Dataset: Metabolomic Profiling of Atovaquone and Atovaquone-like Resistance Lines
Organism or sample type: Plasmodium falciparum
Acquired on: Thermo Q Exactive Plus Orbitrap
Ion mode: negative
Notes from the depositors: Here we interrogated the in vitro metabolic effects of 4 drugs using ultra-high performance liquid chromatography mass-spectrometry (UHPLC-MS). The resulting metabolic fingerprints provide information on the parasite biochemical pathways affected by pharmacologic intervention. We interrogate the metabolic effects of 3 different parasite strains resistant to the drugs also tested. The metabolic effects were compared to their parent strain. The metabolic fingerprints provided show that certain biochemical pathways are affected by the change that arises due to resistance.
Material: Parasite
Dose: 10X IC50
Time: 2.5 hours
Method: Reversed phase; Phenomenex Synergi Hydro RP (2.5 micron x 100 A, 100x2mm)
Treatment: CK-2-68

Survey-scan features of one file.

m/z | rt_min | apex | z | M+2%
296.187 | 18.59 | 6.6e6 | 1 | 1
298.275 | 18.60 | 9.5e5 | 1 | -
318.905 | 18.60 | 8.5e5 | 1 | 52
288.182 | 18.62 | 1.8e6 | 1 | -
328.286 | 18.64 | 1.2e6 | 1 | -
370.260 | 18.65 | 1.3e6 | 1 | -
282.208 | 18.72 | 2.5e6 | 1 | 1
343.261 | 18.72 | 1.9e6 | 1 | 2
385.271 | 18.82 | 4.3e6 | 1 | 2
359.256 | 18.82 | 8.9e5 | 1 | -
314.198 | 18.82 | 7.3e5 | 1 | -
281.224 | 18.83 | 2.9e6 | 1 | 1
310.203 | 18.87 | 5.2e6 | 1 | 1
328.286 | 18.87 | 1.1e6 | 1 | -
312.291 | 18.92 | 4.2e6 | 1 | 2
354.229 | 18.94 | 2.6e6 | 1 | 2
326.234 | 18.95 | 8.3e6 | 1 | 2
266.213 | 18.95 | 2.2e6 | 1 | 1
280.192 | 18.98 | 2.7e6 | 1 | -
254.176 | 18.99 | 1.3e6 | 1 | -
340.213 | 18.99 | 1.3e6 | 1 | -
344.245 | 18.99 | 7.2e5 | 1 | -
282.208 | 19.00 | 3.3e6 | 1 | 1
342.229 | 19.00 | 2.1e6 | 1 | 2
359.255 | 19.01 | 9.4e5 | 1 | -
295.203 | 19.01 | 7.2e5 | 1 | -
416.022 | 19.04 | 6.9e6 | 1 | 5
296.187 | 19.07 | 5.5e6 | 1 | 1
369.240 | 19.07 | 1.5e6 | 1 | -
293.176 | 19.08 | 2.3e6 | 1 | -
343.260 | 19.09 | 1.1e7 | 1 | 2
312.291 | 19.10 | 4.0e6 | 1 | 2
353.245 | 19.10 | 2.9e6 | 1 | 2
348.266 | 19.10 | 2.8e6 | 1 | 2
256.192 | 19.10 | 1.0e6 | 1 | -
342.302 | 19.14 | 1.5e6 | 1 | -
276.161 | 19.17 | 1.2e6 | 1 | -
473.218 | 19.18 | 1.2e7 | 1 | 5
383.256 | 19.18 | 1.4e6 | 1 | -
326.234 | 19.19 | 3.9e6 | 1 | 2
266.213 | 19.19 | 1.3e6 | 1 | -
395.292 | 19.22 | 2.2e6 | 1 | 3
341.245 | 19.22 | 1.5e6 | 1 | -
413.302 | 19.22 | 1.4e6 | 1 | -
264.197 | 19.22 | 1.1e6 | 1 | -
449.150 | 19.23 | 2.0e6 | 1 | 3
265.229 | 19.24 | 3.1e6 | 1 | 1
300.218 | 19.25 | 1.4e6 | 1 | -
366.302 | 19.25 | 8.7e5 | 1 | -
472.289 | 19.26 | 9.5e5 | - | -
473.285 | 19.27 | 1.8e6 | 1 | 3
367.260 | 19.28 | 3.3e7 | 1 | 3
326.307 | 19.28 | 2.2e7 | 1 | 2
735.528 | 19.28 | 1.9e6 | 1 | 8
653.621 | 19.28 | 7.7e5 | 1 | 10
388.324 | 19.29 | 2.9e6 | 1 | 3
295.239 | 19.30 | 1.0e6 | 1 | -
677.487 | 19.35 | 2.2e6 | 1 | 9
256.192 | 19.35 | 1.4e6 | 1 | -
335.271 | 19.35 | 7.3e5 | 1 | -
447.135 | 19.36 | 3.8e6 | 1 | 3
369.240 | 19.37 | 1.8e6 | 1 | 12
309.219 | 19.38 | 2.6e6 | 1 | -
345.195 | 19.38 | 1.3e6 | 1 | 32
268.192 | 19.39 | 9.3e6 | 1 | 1
449.150 | 19.39 | 1.9e6 | 1 | 3
578.418 | 19.39 | 1.6e6 | 1 | 6
299.234 | 19.39 | 1.4e6 | 1 | -
349.250 | 19.39 | 7.9e5 | 1 | -
275.187 | 19.44 | 1.2e6 | 1 | -
280.192 | 19.45 | 1.4e6 | 1 | -
337.286 | 19.47 | 2.4e6 | 1 | 2
354.229 | 19.47 | 1.3e6 | 1 | -
329.245 | 19.47 | 1.0e6 | 1 | -
278.176 | 19.47 | 9.4e5 | 1 | -
266.213 | 19.48 | 2.7e6 | 1 | 1
473.218 | 19.51 | 6.2e6 | 1 | 5
409.344 | 19.53 | 3.8e6 | 1 | 3
326.307 | 19.54 | 1.1e7 | 1 | 2
388.325 | 19.54 | 1.7e6 | 1 | 6
357.313 | 19.54 | 1.1e6 | 1 | -
381.276 | 19.55 | 1.9e6 | 1 | 3
437.339 | 19.55 | 1.8e6 | 1 | 3
254.213 | 19.57 | 8.0e5 | 1 | -
401.339 | 19.61 | 1.1e6 | 1 | 3
394.260 | 19.67 | 1.3e6 | 1 | 3
336.201 | 19.68 | 3.3e6 | 1 | 2
312.218 | 19.68 | 2.3e6 | 1 | -
461.360 | 19.68 | 2.0e6 | 1 | 4
292.194 | 19.68 | 1.8e6 | 1 | 16
335.205 | 19.68 | 1.7e6 | 1 | 27
312.180 | 19.68 | 1.1e6 | 1 | -
483.381 | 19.68 | 1.1e6 | 1 | 4
483.342 | 19.68 | 1.0e6 | 1 | -
565.423 | 19.68 | 8.1e5 | 1 | -
616.363 | 19.70 | 1.4e6 | 1 | 6
503.407 | 19.70 | 1.0e6 | 1 | 5
445.200 | 19.71 | 3.3e6 | 1 | 3
272.223 | 19.71 | 1.2e6 | 1 | -
282.208 | 19.74 | 9.1e6 | 1 | 1
344.245 | 19.75 | 9.7e5 | 1 | -
277.181 | 19.76 | 3.4e6 | 1 | 1
263.213 | 19.83 | 3.1e6 | 1 | 1
371.328 | 19.88 | 4.3e6 | 1 | 2
426.877 | 19.88 | 1.3e6 | 1 | -
488.895 | 19.89 | 2.5e6 | 1 | 79
325.250 | 19.89 | 2.4e6 | 1 | 2
428.874 | 19.89 | 2.4e6 | 1 | 79
486.898 | 19.89 | 1.3e6 | 1 | -
409.308 | 19.89 | 9.3e5 | 1 | -
418.326 | 19.89 | 8.7e5 | 1 | -
492.889 | 19.89 | 8.5e5 | 1 | 23
432.868 | 19.89 | 8.1e5 | 1 | 26
299.234 | 19.93 | 1.0e6 | 1 | -
417.323 | 19.94 | 3.4e6 | - | -
284.223 | 19.94 | 1.9e6 | 1 | -
358.260 | 19.95 | 7.4e5 | 1 | -
468.964 | 19.96 | 8.8e5 | - | -
425.303 | 19.98 | 1.3e6 | 1 | 3
351.266 | 20.00 | 1.2e6 | 1 | -
356.245 | 20.03 | 7.6e5 | 1 | -
393.277 | 20.03 | 7.4e5 | 1 | -
554.527 | 20.07 | 7.9e5 | 1 | 7
326.234 | 20.08 | 1.4e7 | 1 | 2
473.219 | 20.08 | 2.0e6 | - | -
266.213 | 20.08 | 1.2e6 | 1 | -
369.276 | 20.08 | 8.5e5 | 1 | -
413.303 | 20.12 | 1.8e6 | 1 | -
265.148 | 20.15 | 1.9e6 | 1 | 4
415.318 | 20.15 | 1.4e6 | 1 | -
346.260 | 20.19 | 1.2e6 | 1 | 3
270.208 | 20.20 | 7.5e5 | 1 | -
423.323 | 20.21 | 8.5e5 | 1 | 3
389.292 | 20.22 | 1.2e6 | 1 | 3
694.958 | 20.22 | 9.5e5 | 1 | -
343.297 | 20.27 | 1.3e6 | 1 | -
425.339 | 20.31 | 7.8e5 | 1 | 3
357.277 | 20.37 | 7.9e5 | 1 | -
425.303 | 20.41 | 8.5e5 | 1 | 3
385.308 | 20.48 | 2.7e6 | 1 | 2
415.319 | 20.48 | 1.8e6 | 1 | -
438.359 | 20.48 | 1.2e6 | 1 | 4
744.955 | 20.48 | 7.8e5 | 1 | -
269.224 | 20.59 | 8.9e5 | 1 | -
371.292 | 20.72 | 3.2e6 | 1 | 2
477.317 | 20.72 | 8.3e5 | 1 | 3
429.334 | 20.73 | 8.5e5 | 1 | -
284.224 | 20.76 | 9.0e5 | 1 | -
344.245 | 20.87 | 2.5e6 | 1 | 1
283.239 | 20.88 | 9.0e6 | 1 | 1
389.264 | 20.88 | 8.2e5 | 1 | -
345.257 | 20.88 | 7.6e5 | 1 | 12
413.376 | 20.95 | 2.5e6 | 1 | 3
255.233 | 20.98 | 2.5e6 | 1 | 1
469.438 | 21.01 | 1.0e6 | 1 | 4
400.308 | 21.02 | 8.2e5 | 1 | 3
272.223 | 21.10 | 1.0e6 | 1 | -
674.185 | 21.11 | 2.6e6 | 1 | -
646.190 | 21.11 | 1.5e6 | 1 | 9
413.376 | 21.16 | 2.2e6 | 1 | 3
653.302 | 21.19 | 9.0e5 | 1 | 8
427.391 | 21.34 | 9.0e6 | 1 | 4
489.409 | 21.34 | 1.8e6 | 1 | 11
533.416 | 21.34 | 1.5e6 | 1 | 4
283.264 | 21.40 | 1.6e6 | 1 | 2
413.376 | 21.45 | 3.4e6 | 1 | 3
519.400 | 21.46 | 8.4e5 | 1 | 4
532.419 | 21.70 | 8.1e5 | - | -
427.391 | 21.71 | 8.5e6 | 1 | 4
533.416 | 21.71 | 1.9e6 | 1 | 4
489.409 | 21.71 | 1.6e6 | 1 | 11
457.402 | 21.85 | 7.3e5 | 1 | 4
473.283 | 21.92 | 6.0e6 | 1 | 5
401.339 | 22.22 | 8.7e5 | 1 | 3
695.313 | 22.26 | 8.1e5 | 1 | 9
